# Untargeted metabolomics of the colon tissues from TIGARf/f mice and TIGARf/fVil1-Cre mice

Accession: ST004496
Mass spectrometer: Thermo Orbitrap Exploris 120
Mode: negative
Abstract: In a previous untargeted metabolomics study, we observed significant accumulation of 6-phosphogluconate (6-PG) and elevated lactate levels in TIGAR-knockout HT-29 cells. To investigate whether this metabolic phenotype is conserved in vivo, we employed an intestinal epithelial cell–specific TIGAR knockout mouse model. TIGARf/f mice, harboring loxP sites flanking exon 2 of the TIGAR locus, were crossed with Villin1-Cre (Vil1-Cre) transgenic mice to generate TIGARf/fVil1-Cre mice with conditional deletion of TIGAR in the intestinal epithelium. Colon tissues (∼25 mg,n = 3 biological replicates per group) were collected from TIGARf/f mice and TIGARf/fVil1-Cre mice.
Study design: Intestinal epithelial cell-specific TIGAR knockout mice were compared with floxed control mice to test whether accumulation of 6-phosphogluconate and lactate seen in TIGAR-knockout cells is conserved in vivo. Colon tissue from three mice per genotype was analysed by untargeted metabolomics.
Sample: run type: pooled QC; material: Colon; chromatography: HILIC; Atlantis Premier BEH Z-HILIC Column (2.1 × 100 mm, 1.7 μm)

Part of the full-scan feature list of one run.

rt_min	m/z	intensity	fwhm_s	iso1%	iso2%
6.36	295.9973	5.7e5	7	-	-
6.36	202.0263	8.7e5	10	-	-
6.37	112.0123	4.1e6	2	-	-
6.37	402.0105	4.0e6	3	10	3
6.37	191.0141	1.3e6	11	-	-
6.37	325.5821	6.8e5	3	31	-
6.37	358.9593	5.6e5	7	-	-
6.38	652.1713	1.1e6	4	26	-
6.38	388.0645	6.8e5	3	11	-
6.38	168.9894	1.6e6	4	6	-
6.40	88.0404	1.9e6	5	-	-
6.40	191.0152	1.1e6	6	-	-
6.40	764.0506	5.0e5	3	29	-
6.40	620.0201	2.9e6	4	18	6
6.41	168.9894	1.8e6	3	-	-
6.41	623.4995	8.2e5	3	55	-
6.41	407.1238	4.8e5	3	-	-
6.42	133.0143	2.3e6	1	-	-
6.42	410.9136	2.0e6	4	15	16
6.42	392.9029	4.8e6	4	17	15
6.42	504.9306	2.8e6	4	27	9
6.42	141.0170	9.4e5	8	-	-
6.42	402.9945	4.8e6	4	10	4
6.42	493.9458	2.1e6	3	32	-
6.42	505.4309	7.4e5	3	102	-
6.43	504.9430	1.1e6	4	11	-
6.43	252.9605	1.0e6	4	-	-
6.43	586.9339	9.7e5	4	21	18
6.43	442.9746	5.1e5	4	20	-
6.43	461.9246	4.5e5	4	30	-
6.44	78.9591	2.5e6	5	-	-
6.44	526.9127	6.4e5	5	-	-
6.45	89.0244	2.7e6	2	-	-
6.45	88.0404	1.7e6	10	-	-
6.45	304.5530	6.6e5	4	-	-
6.46	558.0377	2.1e6	4	51	-
6.47	610.1130	4.8e6	4	24	-
6.47	87.0088	4.5e6	4	-	-
6.47	85.0295	2.7e6	11	-	-
6.47	78.9590	2.6e6	1	-	-
6.47	89.0244	2.7e6	3	-	-
6.47	128.0353	1.0e6	2	-	-
6.47	633.1136	4.1e5	3	-	-
6.48	381.0477	3.9e6	4	11	4
6.48	115.0037	1.2e6	2	-	-
6.48	363.0372	1.1e6	4	-	-
6.49	380.0513	9.6e5	4	16	44
6.50	175.0248	1.4e6	1	-	-
6.50	168.9894	1.6e6	9	-	-
6.51	129.0194	3.7e6	6	7	-
6.51	112.0122	2.9e6	6	-	-
6.51	203.0866	1.3e6	5	-	-
6.51	87.0087	4.1e6	2	-	-
6.51	305.0569	4.2e5	4	-	-
6.52	157.0142	1.6e6	2	-	-
6.52	166.9751	1.1e6	2	-	-
6.52	175.0248	2.8e6	2	-	-
6.52	353.0039	2.6e6	3	10	-
6.52	653.1550	5.7e5	3	-	-
6.53	203.0495	1.9e6	1	-	-
6.54	128.0353	3.5e6	2	8	-
6.54	612.1735	4.1e5	5	-	-
6.54	634.1302	1.4e6	11	-	-
6.54	649.1009	1.2e6	11	30	-
6.54	100.0040	4.3e5	2	-	-
6.55	554.1232	1.5e6	3	24	-
6.55	665.1554	4.5e5	2	-	-
6.55	115.0037	2.0e6	9	-	-
6.55	175.0183	1.6e6	5	-	-
6.55	273.0018	1.1e6	3	-	-
6.55	210.0884	1.0e6	4	-	-
6.55	147.0299	1.0e6	12	-	-
6.55	179.0462	9.5e5	5	-	-
6.56	133.0143	4.8e6	7	-	-
6.56	275.0174	4.4e6	3	11	-
6.56	254.0783	4.4e6	5	15	-
6.56	286.0504	4.2e6	5	11	6
6.56	143.0462	2.7e6	5	-	-
6.56	316.0597	2.0e6	5	33	-
6.56	96.9696	1.9e6	3	-	-
6.56	165.0405	1.2e6	7	-	-
6.56	197.0568	8.1e5	3	-	-
6.56	152.7874	7.2e5	4	-	-
6.56	146.0459	5.8e5	5	-	-
6.56	254.9816	5.5e5	4	-	-
6.56	160.0074	5.0e5	2	-	-
6.56	184.9857	4.5e5	5	-	-
6.56	316.0536	4.1e5	6	-	-
6.56	128.0354	4.0e6	2	-	-
6.56	202.0788	3.3e6	7	-	-
6.56	203.0496	2.9e6	4	10	-
6.56	226.9419	2.5e6	2	-	-
6.56	205.0353	1.8e6	4	10	-
6.56	482.1019	1.2e6	3	16	-
6.56	362.9934	5.2e5	6	-	-
6.56	154.9474	4.5e5	5	-	-
6.56	283.2643	4.4e5	7	-	-
6.56	296.0635	4.7e6	4	22	-
6.56	203.0866	2.1e6	5	-	-
6.56	609.1287	4.6e5	6	49	-
6.56	185.0390	4.6e5	2	-	-
6.57	426.0569	2.5e6	7	-	-
6.57	169.0619	1.6e6	5	10	-
6.57	288.0659	7.1e5	4	-	-
6.57	306.5730	6.8e5	4	39	-
6.57	196.9944	4.6e5	4	-	-
6.57	273.0859	4.1e5	2	-	-
6.57	112.0517	1.9e6	4	7	-
6.57	201.0710	1.2e6	7	20	22
6.57	74.0247	8.5e5	15	-	-
6.57	390.0357	6.5e5	7	25	-
6.57	326.0429	4.8e5	8	-	-
6.58	226.9419	3.5e6	3	5	-
6.58	166.9751	3.4e6	2	-	-
6.58	128.0354	2.9e6	1	-	-
6.58	89.0244	2.8e6	3	6	-
6.58	244.9524	9.1e5	4	-	-
6.58	71.0139	5.2e5	18	-	-
6.58	639.1397	4.7e5	13	-	-
6.58	635.1210	4.3e5	11	-	-
6.58	442.0167	4.0e6	6	12	2
6.58	391.0321	2.3e6	8	-	-
6.58	88.0404	1.9e6	3	-	-
6.58	156.9364	1.8e6	4	-	-
6.58	408.0463	1.6e6	6	-	-
6.58	179.0561	8.7e5	15	-	-
6.59	148.9646	9.9e5	4	-	-
6.59	779.1269	5.8e5	4	33	-
6.59	166.9751	3.0e6	1	-	-
6.60	217.0161	4.9e5	4	-	-
6.60	187.0248	4.3e5	4	-	-
6.60	128.0353	2.3e6	4	-	-
6.61	89.0244	3.0e6	2	-	-
6.61	205.0354	1.5e6	2	-	-
6.61	154.9986	7.0e5	4	-	-
6.61	457.6024	4.5e5	4	44	-
6.61	87.0087	2.5e6	5	-	-
6.62	112.0517	1.8e6	1	-	-
6.62	189.0405	4.7e5	4	-	-
6.62	74.1187	4.5e5	2	-	-
6.63	333.0286	4.5e6	3	22	-
6.63	89.0244	2.8e6	3	-	-
6.63	671.0558	6.9e5	3	26	24
6.63	334.0263	2.1e6	3	24	-
6.63	168.9894	1.6e6	5	-	-
6.63	361.9957	1.6e6	3	8	40
6.63	325.5196	6.2e5	10	-	-
6.64	689.0462	5.0e5	3	28	45
6.65	112.0517	1.8e6	3	-	-
6.65	88.0404	1.6e6	5	-	-
6.66	655.1091	8.2e5	4	24	-
6.66	74.0248	5.7e5	15	-	-
6.67	83.0251	6.1e5	7	-	-
6.68	230.1510	6.4e5	6	-	-
6.68	89.0244	2.7e6	3	-	-
6.68	337.0405	4.5e5	6	-	-
6.69	87.0087	1.1e6	2	-	-
6.69	290.9677	5.8e5	4	7	-
6.69	115.0038	9.4e5	2	-	-
6.70	601.0093	1.4e6	4	18	5
6.70	154.9986	6.1e5	5	-	-
6.70	402.9945	1.9e6	8	-	-
6.70	622.9912	6.7e5	4	17	7
6.71	112.0517	1.6e6	5	-	-
6.72	133.0143	2.8e6	6	-	-
6.72	89.0244	2.8e6	4	-	-
6.73	133.0143	2.6e6	10	-	-
6.77	83.0251	5.5e5	12	-	-
6.77	112.0517	1.4e6	2	-	-
6.79	89.0244	2.4e6	9	-	-
6.79	141.0170	1.5e6	14	-	-
6.80	111.0088	6.3e5	9	-	-
6.85	131.0826	7.9e5	2	-	-
6.86	112.9373	1.5e6	2	-	-
6.86	115.0037	5.6e5	2	-	-
6.87	168.9894	1.4e6	8	-	-
6.89	179.0561	4.9e5	4	-	-
6.91	112.9373	2.4e6	4	-	-
6.91	131.0826	2.1e6	4	-	-
6.91	133.0143	1.7e6	3	-	-
6.92	173.1044	4.2e6	8	7	-
6.93	74.0248	4.4e5	4	-	-
6.94	365.0409	8.0e5	9	-	-
6.94	179.0561	4.8e5	1	-	-
6.94	112.0517	1.4e6	5	-	-
6.94	255.1075	7.8e5	9	-	-
6.94	258.0820	7.2e5	7	8	-
6.94	89.0244	2.3e6	3	-	-
6.97	89.0244	2.1e6	3	-	-
6.97	112.0517	1.4e6	18	-	-
6.97	115.0037	4.6e5	2	-	-
6.97	74.0248	4.3e5	2	-	-
7.00	115.0037	4.3e5	2	-	-
7.03	141.0170	1.5e6	10	-	-
7.04	89.0245	2.0e6	1	-	-
7.07	89.0244	2.0e6	3	-	-
7.07	194.9059	1.0e6	24	-	-
7.10	194.9058	1.1e6	14	-	-
7.11	89.0244	2.0e6	3	-	-
7.11	251.4697	1.2e6	10	17	-
7.12	78.9590	4.8e5	7	-	-
7.12	481.9771	1.5e6	11	-	-
7.12	563.9679	9.6e5	9	-	-
7.15	89.0244	2.0e6	2	-	-
7.16	141.0170	1.4e6	4	-	-
7.18	89.0244	1.9e6	2	-	-
7.19	89.0244	1.9e6	1	-	-
7.21	145.0983	4.0e6	3	-	-
7.22	168.9894	1.5e6	18	-	-
7.22	238.8701	5.7e5	14	-	-
7.22	237.8712	5.3e5	14	-	-
7.23	133.0143	9.5e5	25	-	-
7.24	240.8708	7.9e5	14	-	-
7.24	234.8722	5.1e5	14	-	-
7.25	89.0244	1.9e6	1	-	-
7.25	131.0826	7.7e5	2	-	-
7.26	83.0251	5.6e5	12	-	-
7.26	162.8934	5.6e5	10	-	-
7.27	89.0244	1.9e6	1	-	-
7.27	230.0758	1.1e6	12	-	-
7.27	146.9660	3.8e6	29	-	-
7.28	89.0244	1.9e6	4	-	-
7.28	179.0561	4.2e5	13	-	-
7.28	112.0517	1.4e6	3	-	-
7.30	131.0826	8.6e5	5	-	-
7.30	227.1013	7.2e5	14	10	-
7.32	89.0245	1.8e6	2	-	-
7.32	168.9894	1.6e6	10	-	-
7.33	78.9590	4.3e5	2	-	-
7.36	191.0197	4.2e5	4	-	-
7.36	112.0517	1.3e6	2	-	-
7.38	89.0244	1.8e6	1	-	-
7.40	78.9590	6.2e5	4	-	-
7.41	89.0244	1.8e6	3	-	-
7.43	88.0404	1.1e6	46	-	-
7.44	78.9590	7.3e5	2	-	-
7.45	89.0244	1.8e6	3	-	-
7.51	78.9590	9.6e5	4	-	-
7.54	89.0244	1.8e6	2	-	-
7.54	78.9590	1.1e6	2	-	-
7.56	141.0170	1.7e6	26	-	-
7.57	78.9590	1.2e6	2	-	-
7.58	89.0244	1.8e6	2	-	-
7.60	78.9590	1.4e6	2	-	-
7.60	83.0251	5.6e5	11	-	-
7.63	78.9590	1.5e6	4	-	-
7.64	271.4728	2.3e6	26	19	-
7.65	194.9059	9.9e5	35	-	-
7.66	89.0244	1.8e6	4	-	-
7.66	543.9528	1.1e6	25	-	-
7.66	603.9740	1.0e6	25	-	-
7.67	463.9862	1.9e6	25	-	-
7.67	442.0168	7.3e5	25	-	-
7.68	201.0255	2.1e6	32	-	-
7.68	521.9833	2.0e6	25	-	-
7.68	543.9652	4.3e5	25	-	-
7.68	116.9286	5.9e5	59	-	-
7.68	78.9590	1.5e6	8	-	-
7.68	112.0517	1.3e6	32	-	-
7.68	647.9379	5.1e5	31	-	-
7.69	565.9348	7.9e5	27	-	-
7.70	89.0244	1.7e6	5	-	-
7.71	168.9894	1.8e6	20	-	-
7.71	83.0251	5.7e5	27	-	-
7.71	116.9286	5.5e5	2	-	-
7.73	168.9894	1.8e6	10	-	-
7.74	116.9286	5.5e5	19	-	-
7.75	89.0244	1.7e6	1	-	-
7.77	141.0170	1.7e6	6	-	-
7.82	78.9590	1.0e6	4	-	-
7.84	143.9915	4.6e5	4	-	-
7.85	89.0244	1.7e6	1	-	-
7.86	143.9915	4.7e5	2	-	-
7.88	78.9590	8.3e5	3	-	-
7.96	78.9590	7.0e5	2	-	-
7.98	141.0170	1.8e6	16	-	-
7.99	143.9915	5.4e5	1	-	-
8.00	168.9894	1.8e6	7	-	-
8.00	78.9590	6.5e5	2	-	-
8.00	89.0244	1.6e6	4	-	-
8.02	78.9590	5.5e5	3	-	-
8.03	168.9894	1.8e6	3	-	-
8.03	143.9915	5.6e5	4	-	-
8.06	89.0244	1.5e6	1	-	-
8.07	143.9915	5.5e5	2	-	-
8.07	78.9590	5.3e5	5	-	-
8.08	89.0244	1.5e6	1	-	-
8.08	112.0517	1.2e6	12	-	-
8.10	83.0251	5.5e5	13	-	-
8.11	141.0170	1.8e6	5	-	-
8.11	143.9915	5.6e5	4	-	-
8.12	116.9286	4.3e5	51	-	-
8.14	89.0244	1.4e6	5	-	-
8.16	143.9915	5.7e5	3	3	-
8.18	141.0170	1.8e6	2	-	-
8.20	88.0404	8.4e5	21	-	-
8.20	143.9915	5.9e5	4	-	-
8.23	141.0170	1.8e6	2	5	-
8.26	143.9915	5.8e5	3	-	-
8.28	112.0517	1.2e6	3	-	-
8.31	141.0170	1.8e6	4	-	-
8.36	141.0170	1.8e6	7	-	-
8.37	143.9915	5.9e5	8	3	-
8.40	168.9894	2.1e6	22	-	-
8.45	112.0517	1.2e6	66	-	-
8.46	143.9915	5.3e5	2	-	-
8.48	143.9915	5.4e5	2	-	-
8.48	141.0170	1.7e6	12	-	-
8.52	143.9915	5.2e5	3	-	-
8.54	89.0244	1.2e6	22	-	-
8.54	143.9915	4.9e5	2	3	-
8.57	168.9894	2.3e6	9	-	-
8.59	143.9915	4.8e5	3	-	-
8.63	168.9894	2.2e6	4	-	-
8.65	83.0251	4.6e5	7	-	-
8.65	143.9915	4.5e5	12	-	-
8.70	141.0170	1.5e6	2	-	-
8.74	141.0170	1.5e6	3	-	-
8.77	168.9894	2.5e6	8	-	-
8.78	141.0170	1.5e6	3	-	-
8.86	168.9894	2.4e6	1	-	-
8.86	88.0404	6.0e5	21	-	-
8.88	141.0170	1.4e6	6	-	-
8.90	168.9894	2.5e6	3	-	-
8.92	168.9893	2.6e6	1	-	-
8.93	89.0244	8.8e5	1	-	-
8.95	168.9894	2.6e6	4	-	-
8.95	89.0244	9.0e5	22	-	-
8.96	141.0170	1.4e6	2	-	-
8.99	141.0170	1.4e6	3	-	-
9.05	141.0169	1.3e6	2	-	-
9.07	168.9894	2.7e6	6	-	-
9.08	141.0170	1.4e6	2	-	-
9.10	384.9710	1.9e6	150	-	-
9.13	146.9660	4.6e6	80	-	-
9.14	116.9286	4.1e5	3	-	-
9.14	141.0170	1.4e6	3	-	-
9.15	168.9894	2.6e6	2	-	-
9.21	168.9894	2.7e6	5	-	-
9.23	141.0170	1.4e6	6	-	-
9.25	116.9286	4.3e5	19	-	-
9.27	168.9894	2.8e6	5	-	-
9.29	88.0404	5.5e5	19	-	-
9.29	141.0170	1.5e6	6	-	-
9.34	89.0244	8.2e5	5	-	-
9.39	89.0244	8.2e5	2	-	-
9.42	168.9894	2.6e6	8	-	-
9.43	141.0170	1.5e6	4	6	-
9.44	112.0517	8.5e5	5	-	-
9.44	89.0244	8.3e5	5	-	-
9.48	146.9660	4.8e6	19	-	-
9.49	255.2330	1.2e6	81	-	-
